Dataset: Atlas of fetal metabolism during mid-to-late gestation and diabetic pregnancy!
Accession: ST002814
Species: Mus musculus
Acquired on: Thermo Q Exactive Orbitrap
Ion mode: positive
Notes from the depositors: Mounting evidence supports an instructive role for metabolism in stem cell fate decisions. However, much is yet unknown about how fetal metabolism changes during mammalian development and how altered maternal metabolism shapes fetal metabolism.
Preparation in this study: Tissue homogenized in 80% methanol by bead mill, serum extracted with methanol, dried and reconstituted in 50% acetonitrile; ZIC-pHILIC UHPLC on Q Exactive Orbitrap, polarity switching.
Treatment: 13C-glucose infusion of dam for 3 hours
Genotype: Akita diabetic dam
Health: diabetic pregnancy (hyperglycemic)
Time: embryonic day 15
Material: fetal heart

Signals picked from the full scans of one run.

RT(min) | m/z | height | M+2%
17.30 | 136.9464 | 1.4e4 | -
17.30 | 289.9341 | 1.4e4 | -
17.30 | 152.9239 | 8.4e3 | -
17.30 | 434.8683 | 7.1e3 | -
17.30 | 196.9382 | 6.4e3 | -
17.30 | 118.0616 | 6.0e3 | -
17.30 | 204.9160 | 5.6e3 | -
17.30 | 152.9725 | 5.2e3 | -
17.30 | 396.8746 | 5.0e3 | -
17.30 | 231.9474 | 4.4e3 | -
17.30 | 220.8972 | 4.4e3 | -
17.36 | 250.8916 | 2.6e4 | -
17.36 | 356.8897 | 1.2e4 | -
17.36 | 312.9001 | 1.2e4 | -
17.36 | 378.8736 | 1.1e4 | -
17.36 | 367.9115 | 5.4e3 | -
17.36 | 202.8862 | 4.2e3 | -
17.36 | 118.0728 | 4.2e3 | -
17.36 | 306.0086 | 4.1e3 | -
17.42 | 212.0603 | 3.2e4 | -
17.42 | 438.8394 | 1.1e4 | -
17.42 | 390.8772 | 8.7e3 | -
17.42 | 230.1748 | 4.4e3 | -
17.42 | 221.0742 | 4.4e3 | -
17.42 | 274.9103 | 4.0e3 | -
17.48 | 254.8724 | 4.3e3 | -
17.54 | 292.9081 | 6.4e3 | -
17.61 | 128.9537 | 1.6e5 | -
17.61 | 140.9716 | 4.5e4 | -
17.61 | 142.9482 | 4.3e4 | -
17.61 | 268.8933 | 3.3e4 | -
17.61 | 212.1266 | 2.4e4 | -
17.61 | 234.9179 | 2.1e4 | -
17.61 | 133.0973 | 1.2e4 | -
17.61 | 184.9615 | 1.1e4 | -
17.61 | 308.8855 | 9.8e3 | -
17.61 | 106.9720 | 8.0e3 | -
17.61 | 186.9120 | 7.5e3 | -
17.61 | 318.9008 | 6.1e3 | -
17.61 | 99.0558 | 4.4e3 | -
17.61 | 244.1177 | 4.2e3 | -
17.66 | 202.9218 | 9.7e4 | -
17.66 | 168.9462 | 8.1e4 | -
17.66 | 203.9558 | 5.4e4 | -
17.66 | 186.9442 | 3.5e4 | -
17.66 | 164.9302 | 2.6e4 | -
17.66 | 206.9436 | 1.5e4 | -
17.66 | 296.9179 | 1.1e4 | -
17.66 | 180.9641 | 9.4e3 | -
17.66 | 250.9333 | 8.8e3 | -
17.66 | 212.0784 | 8.3e3 | -
17.66 | 484.8953 | 6.3e3 | -
17.66 | 128.0709 | 4.6e3 | -
17.66 | 262.1438 | 4.5e3 | -
17.66 | 200.1646 | 4.4e3 | -
17.66 | 216.1598 | 4.2e3 | -
17.66 | 156.9808 | 4.1e3 | -
17.66 | 151.0868 | 3.9e3 | -
17.72 | 226.9365 | 1.4e4 | -
17.72 | 166.0645 | 9.5e3 | -
17.72 | 274.9362 | 7.9e3 | -
17.72 | 281.9454 | 5.3e3 | -
17.72 | 198.0074 | 4.3e3 | -
17.72 | 147.1130 | 4.1e3 | -
17.72 | 250.1802 | 4.1e3 | -
17.72 | 142.9387 | 4.0e3 | -
17.78 | 212.0911 | 6.5e4 | -
17.78 | 362.8977 | 1.4e4 | -
17.78 | 228.9510 | 1.4e4 | -
17.78 | 220.1778 | 4.5e3 | -
17.78 | 440.8755 | 4.5e3 | -
17.78 | 524.8575 | 3.9e3 | -
17.84 | 406.8874 | 1.1e4 | -
17.84 | 212.1158 | 8.8e3 | -
17.84 | 212.0709 | 6.8e3 | -
17.84 | 395.9985 | 5.4e3 | -
17.84 | 328.9100 | 5.2e3 | -
17.84 | 216.1234 | 4.4e3 | -
17.84 | 260.8802 | 3.8e3 | -
17.90 | 238.8984 | 6.1e3 | -
17.90 | 284.9202 | 5.7e3 | -
18.02 | 212.0150 | 2.3e4 | -
18.02 | 212.1366 | 1.0e4 | -
18.02 | 212.0526 | 9.6e3 | -
18.02 | 280.9114 | 6.7e3 | -
18.02 | 116.1074 | 4.3e3 | -
18.02 | 122.9701 | 4.0e3 | -
18.02 | 91.0544 | 3.5e3 | -
18.07 | 257.9328 | 4.9e3 | -
18.13 | 171.9930 | 4.7e3 | -
18.13 | 151.0867 | 3.9e3 | -
18.13 | 79.0242 | 3.8e3 | -
18.20 | 212.1758 | 2.5e4 | -
18.20 | 223.9543 | 4.7e3 | -
18.20 | 140.9592 | 4.6e3 | -
18.20 | 156.9907 | 4.5e3 | -
18.20 | 462.8577 | 4.5e3 | -
18.20 | 189.1229 | 3.8e3 | -
18.25 | 120.9726 | 2.9e4 | -
18.25 | 458.8859 | 5.0e3 | -
18.25 | 299.9567 | 3.7e3 | -
18.31 | 212.1282 | 3.3e4 | -
18.31 | 212.0122 | 2.4e4 | -
18.31 | 212.1088 | 1.0e4 | -
18.31 | 354.0355 | 5.7e3 | -
18.31 | 166.0864 | 4.2e3 | -
18.31 | 462.8829 | 3.9e3 | -
18.31 | 235.9568 | 3.9e3 | -
18.31 | 123.0074 | 3.9e3 | -
18.31 | 137.0251 | 3.7e3 | -
18.31 | 124.0041 | 3.6e3 | -
18.37 | 306.9283 | 8.8e3 | -
18.37 | 384.9053 | 8.6e3 | -
18.37 | 303.9029 | 8.0e3 | -
18.37 | 220.9254 | 7.6e3 | -
18.37 | 400.8816 | 6.6e3 | -
18.37 | 405.1995 | 5.3e3 | -
18.37 | 118.1005 | 4.0e3 | -
18.37 | 298.9221 | 4.0e3 | -
18.37 | 412.8503 | 3.8e3 | -
18.37 | 355.9457 | 3.3e3 | -
18.43 | 218.9488 | 2.9e4 | -
18.43 | 340.9156 | 2.4e4 | -
18.43 | 217.9501 | 1.5e4 | -
18.43 | 422.8641 | 1.2e4 | -
18.43 | 239.9323 | 1.0e4 | -
18.43 | 214.9395 | 8.8e3 | -
18.43 | 212.0679 | 4.9e3 | -
18.43 | 242.1578 | 4.4e3 | -
18.43 | 191.0276 | 3.6e3 | -
18.49 | 419.8925 | 5.5e3 | -
18.49 | 191.1106 | 4.1e3 | -
18.49 | 199.9905 | 3.9e3 | -
18.55 | 297.9600 | 3.4e4 | -
18.55 | 212.1310 | 2.7e4 | -
18.55 | 212.0543 | 9.1e3 | -
18.55 | 536.8639 | 4.8e3 | -
18.55 | 192.1596 | 4.6e3 | -
18.55 | 331.9443 | 4.0e3 | -
18.61 | 195.0652 | 4.3e3 | -
18.61 | 221.0741 | 4.0e3 | -
18.61 | 169.0860 | 3.8e3 | -
18.61 | 163.0755 | 3.7e3 | -
18.66 | 219.9829 | 4.8e4 | -
18.66 | 274.9594 | 9.3e3 | -
18.66 | 454.8698 | 5.0e3 | -
18.66 | 174.1490 | 4.5e3 | -
18.66 | 379.8985 | 4.5e3 | -
18.66 | 187.0964 | 4.3e3 | -
18.66 | 244.1177 | 4.2e3 | -
18.66 | 300.9108 | 3.5e3 | -
18.78 | 264.1590 | 4.1e3 | -
18.78 | 230.1749 | 4.1e3 | -
18.78 | 118.0730 | 4.0e3 | -
18.78 | 281.9209 | 3.6e3 | -
18.84 | 296.9260 | 3.4e4 | -
18.84 | 262.9383 | 1.1e4 | -
18.84 | 538.8397 | 6.3e3 | -
18.84 | 188.9417 | 5.0e3 | -
18.84 | 338.8943 | 5.0e3 | -
18.84 | 149.0599 | 4.1e3 | -
18.84 | 91.0547 | 3.7e3 | -
18.84 | 140.9592 | 3.6e3 | -
18.84 | 106.0689 | 3.4e3 | -
18.90 | 298.9593 | 4.2e3 | -
18.90 | 211.9572 | 3.5e3 | -
18.96 | 143.0397 | 1.5e5 | -
18.96 | 274.9440 | 2.8e4 | -
18.96 | 178.9563 | 5.0e3 | -
18.96 | 150.0267 | 3.8e3 | -
19.02 | 437.8975 | 6.1e3 | -
19.02 | 118.1007 | 4.3e3 | -
19.14 | 375.9027 | 4.6e3 | -
19.20 | 352.9203 | 5.1e3 | -
19.20 | 199.9902 | 3.8e3 | -
19.26 | 343.8948 | 6.0e3 | -
19.26 | 156.9907 | 5.9e3 | -
19.26 | 84.0451 | 4.0e3 | -
19.26 | 281.9704 | 3.6e3 | -
19.32 | 212.0783 | 5.5e3 | -
19.32 | 251.0544 | 3.6e3 | -
19.38 | 271.1433 | 3.4e4 | -
19.38 | 257.9325 | 3.9e3 | -
19.44 | 212.1221 | 6.2e3 | -
19.44 | 195.9743 | 5.7e3 | -
19.44 | 200.1284 | 4.9e3 | -
19.44 | 215.1577 | 4.2e3 | -
19.50 | 223.9801 | 7.7e3 | -
19.50 | 274.9059 | 6.3e3 | -
19.56 | 188.1758 | 3.5e4 | -
19.56 | 252.0491 | 3.8e3 | -
19.73 | 275.9781 | 8.3e3 | -
19.73 | 316.9911 | 5.2e3 | -
19.73 | 118.0504 | 4.0e3 | -
19.73 | 121.9734 | 3.7e3 | -
19.73 | 169.0860 | 3.7e3 | -
19.79 | 125.0381 | 6.6e3 | -
19.79 | 185.1539 | 4.7e3 | -
19.79 | 187.0966 | 4.6e3 | -
19.79 | 216.1233 | 3.9e3 | -
19.79 | 280.8868 | 3.3e3 | -
19.84 | 218.9843 | 1.5e4 | -
19.84 | 335.9069 | 8.9e3 | -
19.84 | 240.9189 | 6.2e3 | -
19.84 | 180.0867 | 6.0e3 | -
19.84 | 212.1151 | 5.8e3 | -
19.84 | 161.0502 | 5.1e3 | -
19.84 | 89.0716 | 5.0e3 | -
19.84 | 188.0920 | 4.2e3 | -
19.84 | 258.9286 | 4.1e3 | -
19.90 | 257.9675 | 1.0e4 | -
19.90 | 79.0033 | 5.2e3 | -
19.90 | 113.0714 | 4.0e3 | -
19.90 | 299.9567 | 3.7e3 | -
19.96 | 359.9215 | 6.8e3 | -
19.96 | 298.9221 | 4.1e3 | -
19.96 | 204.1599 | 3.6e3 | -
20.02 | 257.1527 | 1.3e4 | -
20.02 | 201.9730 | 4.7e3 | -
20.08 | 233.9677 | 2.6e4 | -
20.08 | 221.0741 | 4.2e3 | -
20.14 | 189.1229 | 3.8e3 | -
20.19 | 206.1027 | 3.8e3 | -
20.19 | 187.9450 | 3.5e3 | -
20.25 | 332.0535 | 4.6e3 | -
20.25 | 112.0761 | 3.6e3 | -
20.31 | 196.9670 | 2.0e4 | -
20.31 | 252.9908 | 4.1e3 | -
20.31 | 211.9572 | 3.7e3 | -
20.37 | 198.0011 | 5.3e4 | -
20.37 | 379.8982 | 4.9e3 | -
20.37 | 242.1578 | 4.6e3 | -
20.37 | 96.0241 | 3.6e3 | -
20.43 | 195.0652 | 3.9e3 | -
20.43 | 432.8874 | 3.9e3 | -
20.48 | 240.0479 | 1.0e4 | -
20.48 | 163.0753 | 3.6e3 | -
20.54 | 212.0911 | 6.2e4 | -
20.54 | 120.0239 | 2.0e4 | -
20.54 | 278.9280 | 7.8e3 | -
20.54 | 198.0168 | 5.7e3 | -
20.54 | 331.9441 | 5.2e3 | -
20.54 | 216.1597 | 4.1e3 | -
20.54 | 252.0490 | 3.7e3 | -
20.54 | 349.0676 | 3.5e3 | -
20.60 | 216.0480 | 1.7e4 | -
20.60 | 200.9509 | 5.9e3 | -
20.60 | 352.9379 | 4.7e3 | -
20.60 | 142.0519 | 3.7e3 | -
20.66 | 294.0251 | 1.0e4 | -
20.66 | 253.9670 | 5.0e3 | -
20.72 | 300.9231 | 1.6e4 | -
20.72 | 222.9463 | 1.2e4 | -
20.72 | 239.0141 | 5.0e3 | -
20.72 | 146.9257 | 4.2e3 | -
20.72 | 244.1177 | 3.9e3 | -
20.72 | 298.2740 | 3.6e3 | -
20.78 | 197.0170 | 1.0e5 | -
20.78 | 180.0029 | 1.1e4 | -
20.78 | 212.0522 | 9.5e3 | -
20.78 | 321.9126 | 7.7e3 | -
20.78 | 144.0431 | 6.9e3 | -
20.78 | 175.9901 | 5.1e3 | -
20.83 | 212.1168 | 8.3e3 | -
20.83 | 312.8999 | 4.4e3 | -
20.83 | 413.8842 | 4.3e3 | -
20.89 | 251.9781 | 2.8e4 | -
20.89 | 203.0066 | 6.9e3 | -
20.89 | 102.0134 | 6.7e3 | -
20.89 | 212.0740 | 6.6e3 | -
20.89 | 220.1776 | 5.1e3 | -
20.89 | 216.1233 | 4.5e3 | -
20.89 | 187.1079 | 3.9e3 | -
20.89 | 137.0250 | 3.7e3 | -
20.89 | 159.1018 | 3.7e3 | -
20.89 | 322.9040 | 3.3e3 | -
20.94 | 178.9688 | 2.1e4 | -
20.94 | 212.0754 | 8.0e3 | -
20.94 | 259.9629 | 4.9e3 | -
20.94 | 252.9909 | 3.7e3 | -
21.00 | 273.9600 | 7.4e4 | -
21.00 | 162.0707 | 1.3e4 | -
21.00 | 453.9026 | 1.2e4 | -
21.00 | 174.0134 | 1.1e4 | -
21.00 | 140.0213 | 9.0e3 | -
21.00 | 165.0676 | 6.8e3 | -
21.00 | 294.0560 | 6.3e3 | -
21.00 | 275.9566 | 5.5e3 | -
21.00 | 122.9701 | 3.8e3 | -
21.00 | 334.9612 | 3.7e3 | -
21.00 | 237.9812 | 3.2e3 | -
21.06 | 142.0057 | 2.9e4 | -
21.06 | 269.0046 | 1.9e4 | -
21.06 | 403.9377 | 6.0e3 | -
21.06 | 245.0199 | 5.9e3 | -
21.06 | 172.1696 | 5.0e3 | -
21.06 | 445.0554 | 4.8e3 | -
21.06 | 367.9111 | 4.1e3 | -
21.06 | 200.1646 | 3.6e3 | -
21.12 | 212.0626 | 3.4e4 | -
21.12 | 360.9022 | 6.8e3 | -
21.12 | 129.0912 | 5.2e3 | -
21.12 | 355.9462 | 4.8e3 | -
21.12 | 258.9285 | 4.0e3 | -
21.18 | 174.9472 | 7.2e3 | -
21.18 | 118.0502 | 3.9e3 | -
21.24 | 195.9830 | 5.2e4 | -
21.24 | 212.0660 | 1.1e4 | -
21.29 | 274.9939 | 3.2e4 | -
21.29 | 212.1357 | 8.8e3 | -
21.29 | 211.9572 | 5.0e3 | -
21.29 | 290.9180 | 3.9e3 | -
21.29 | 118.1007 | 3.3e3 | -
21.35 | 145.0189 | 1.9e4 | -
21.35 | 277.9575 | 1.6e4 | -
21.35 | 247.9830 | 1.3e4 | -
21.35 | 419.9151 | 1.3e4 | -
21.35 | 113.0601 | 5.5e3 | -
21.35 | 223.0505 | 4.3e3 | -
21.41 | 101.0602 | 4.0e3 | -
21.47 | 79.0406 | 7.2e3 | -
21.53 | 260.9974 | 1.9e4 | -
21.53 | 91.0544 | 3.3e3 | -
21.58 | 212.0911 | 7.5e4 | -
21.58 | 219.9711 | 1.8e4 | -
21.58 | 341.9379 | 1.1e4 | -
21.58 | 155.9903 | 9.1e3 | -
21.58 | 100.0398 | 3.2e3 | -
21.64 | 212.1375 | 9.8e3 | -
21.64 | 79.0033 | 4.8e3 | -
21.64 | 252.9909 | 4.0e3 | -
21.64 | 143.0703 | 4.0e3 | -
21.70 | 212.0146 | 1.8e4 | -
21.70 | 319.9295 | 6.1e3 | -
21.70 | 138.0706 | 5.5e3 | -
21.76 | 79.0147 | 6.1e3 | -
21.82 | 299.9565 | 3.9e3 | -
21.82 | 215.1577 | 3.7e3 | -
21.87 | 336.9524 | 4.4e3 | -
21.87 | 201.9730 | 4.3e3 | -
21.87 | 230.1746 | 3.6e3 | -
21.87 | 169.0859 | 3.6e3 | -
21.93 | 156.0028 | 1.8e4 | -
21.93 | 212.1148 | 8.5e3 | -
21.93 | 260.9432 | 7.5e3 | -
21.93 | 191.0276 | 6.3e3 | -
21.93 | 198.9619 | 6.2e3 | -
21.93 | 164.0248 | 4.4e3 | -
21.99 | 95.0401 | 1.3e4 | -
21.99 | 212.0738 | 8.5e3 | -
21.99 | 171.9595 | 7.5e3 | -
21.99 | 254.0636 | 6.8e3 | -
22.05 | 96.0242 | 5.1e3 | -
22.05 | 188.0245 | 4.7e3 | -
22.05 | 255.2318 | 4.3e3 | -
22.05 | 134.0635 | 4.1e3 | -
22.05 | 349.0677 | 3.6e3 | -
22.05 | 292.0717 | 3.4e3 | -
22.11 | 282.9252 | 9.4e3 | -
22.11 | 118.0059 | 8.4e3 | -
22.11 | 203.9936 | 8.2e3 | -
22.11 | 277.9690 | 5.5e3 | -
22.11 | 159.1018 | 3.7e3 | -
22.16 | 163.0295 | 2.1e4 | -
22.16 | 263.9607 | 1.2e4 | -
22.16 | 304.9869 | 8.5e3 | -
22.16 | 275.9410 | 7.2e3 | -
22.16 | 271.0903 | 6.9e3 | -
22.16 | 200.1283 | 4.8e3 | -
22.16 | 128.0708 | 4.2e3 | -
22.16 | 437.9247 | 4.0e3 | -
22.16 | 375.9026 | 3.8e3 | -
22.16 | 179.0914 | 3.3e3 | -
22.22 | 212.1781 | 2.6e4 | -
22.22 | 162.0454 | 7.8e3 | -
22.22 | 168.0439 | 5.2e3 | -
22.22 | 106.0688 | 5.0e3 | -
22.34 | 250.9942 | 5.2e4 | -
22.34 | 173.0170 | 4.4e4 | -
22.34 | 199.9963 | 1.6e4 | -
22.34 | 375.9252 | 1.1e4 | -
22.34 | 212.1361 | 9.4e3 | -
22.34 | 79.0142 | 8.1e3 | -
22.34 | 79.0238 | 7.0e3 | -
22.34 | 251.9933 | 5.8e3 | -
22.34 | 281.9706 | 4.9e3 | -
22.34 | 164.0918 | 4.9e3 | -
22.34 | 137.0250 | 4.0e3 | -
22.34 | 171.0887 | 3.7e3 | -
22.34 | 176.1281 | 3.6e3 | -
22.40 | 119.0399 | 1.2e5 | -
22.40 | 182.0238 | 7.5e4 | -
22.40 | 174.0011 | 4.8e4 | -
22.40 | 215.9736 | 3.0e4 | -
22.40 | 212.1755 | 2.1e4 | -
22.40 | 212.0112 | 2.0e4 | -
22.40 | 121.0191 | 2.0e4 | -
22.40 | 199.9802 | 1.4e4 | -
22.40 | 139.0294 | 1.0e4 | -
22.40 | 297.9481 | 1.0e4 | -
